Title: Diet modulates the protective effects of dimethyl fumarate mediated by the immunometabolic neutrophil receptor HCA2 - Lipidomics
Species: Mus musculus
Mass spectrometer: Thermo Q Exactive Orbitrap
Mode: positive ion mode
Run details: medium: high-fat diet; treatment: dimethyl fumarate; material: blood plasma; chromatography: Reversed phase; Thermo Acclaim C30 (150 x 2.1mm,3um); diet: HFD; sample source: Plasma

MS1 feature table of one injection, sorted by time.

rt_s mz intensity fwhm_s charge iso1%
1010 1204.664 1.7e5 19 - -
1012 998.755 8.0e5 12 1 61
1014 794.687 1.0e7 9 1 52
1014 812.698 8.0e6 9 1 53
1014 632.633 4.8e6 9 1 49
1014 1649.371 2.1e6 8 1 92
1014 614.623 6.5e5 9 1 54
1014 902.664 6.3e5 11 1 57
1014 1646.367 4.9e5 7 1 126
1014 1038.642 3.1e5 9 1 54
1014 674.608 2.0e5 7 - -
1015 786.637 1.1e6 11 1 50
1015 679.563 8.8e5 11 1 50
1015 645.620 2.7e5 11 - -
1015 808.620 2.6e5 10 1 43
1015 1106.627 1.9e5 13 - -
1015 892.637 1.7e5 9 1 56
1015 830.600 1.6e5 11 - -
1015 1174.617 1.5e5 9 1 52
1017 1026.784 1.8e5 17 1 63
1017 1483.305 1.6e5 6 - -
1017 1190.823 1.5e5 11 - -
1017 753.579 1.5e5 9 1 67
1019 670.611 2.5e6 9 1 44
1019 920.311 1.5e6 11 1 91
1019 630.619 9.8e5 9 1 49
1019 672.626 8.8e5 11 1 45
1019 916.677 6.8e5 16 1 63
1019 650.645 6.4e5 9 1 47
1019 648.630 4.6e5 9 1 45
1019 950.759 1.8e5 8 1 66
1021 894.696 5.3e6 15 1 55
1021 841.718 3.1e5 20 - -
1021 984.666 2.4e5 16 1 59
1026 1000.776 9.1e5 9 1 62
1026 665.552 1.9e5 9 1 43
1026 814.691 1.6e5 29 - -
1030 646.613 8.8e5 9 1 42
1030 624.630 4.9e5 9 1 48
1030 1054.301 3.7e5 9 1 104
1030 684.629 3.3e5 11 1 43
1030 812.656 1.6e5 12 1 28
1032 701.549 2.1e5 14 1 47
1035 892.678 6.4e5 17 1 55
1035 769.613 4.4e5 9 1 57
1035 731.596 3.6e5 9 1 47
1035 729.581 2.9e5 11 1 49
1037 870.697 5.2e6 17 1 56
1037 747.631 3.8e5 11 1 57
1038 976.775 3.2e5 9 1 63
1038 960.667 2.8e5 17 1 53
1038 751.625 2.5e5 10 1 52
1038 773.604 2.4e5 8 1 51
1038 819.724 1.9e5 17 1 19
1039 690.638 2.0e6 11 1 47
1039 668.656 1.5e6 11 1 49
1039 733.614 3.9e5 16 1 56
1039 986.759 2.2e5 11 1 70
1039 866.701 2.2e5 18 1 64
1039 650.646 2.2e5 11 1 51
1039 836.699 1.6e5 8 - -
1041 618.619 4.3e6 10 1 45
1041 1294.235 5.5e5 8 1 89
1041 600.608 4.6e5 10 1 39
1041 674.585 3.5e5 10 1 47
1043 636.630 1.9e6 10 1 51
1043 1012.774 1.8e5 14 1 62
1043 711.569 1.7e5 11 1 55
1045 705.580 5.6e5 12 1 47
1048 829.718 3.0e6 16 1 53
1048 851.700 6.5e5 16 1 48
1049 920.714 3.2e5 16 1 59
1052 848.697 5.0e5 12 1 55
1052 939.793 2.1e5 17 1 58
1052 1176.861 1.9e5 13 1 75
1054 858.694 2.5e5 19 1 65
1055 647.560 5.3e5 9 1 42
1055 962.760 3.3e5 9 1 62
1055 984.741 2.4e5 11 1 66
1057 656.633 3.3e5 10 1 47
1057 707.596 3.1e5 14 1 44
1057 1006.725 1.8e5 12 1 79
1057 814.673 1.6e5 9 - -
1059 994.333 9.4e5 9 1 94
1059 856.717 8.5e5 22 1 56
1059 634.651 5.3e5 10 1 50
1059 988.777 2.7e5 16 1 64
1059 904.718 1.7e5 21 1 59
1060 627.536 1.8e5 26 1 40
1060 1010.757 1.7e5 14 1 60
1061 906.721 6.3e5 10 1 56
1061 911.675 6.0e5 10 1 65
1061 965.807 4.7e5 16 1 63
1061 836.653 2.2e5 9 - -
1063 628.375 9.2e5 10 1 41
1065 605.549 1.0e6 10 1 39
1065 608.635 5.7e5 10 1 49
1065 1128.318 4.3e5 10 1 113
1065 960.785 3.6e5 10 1 61
1065 630.617 3.2e5 9 1 50
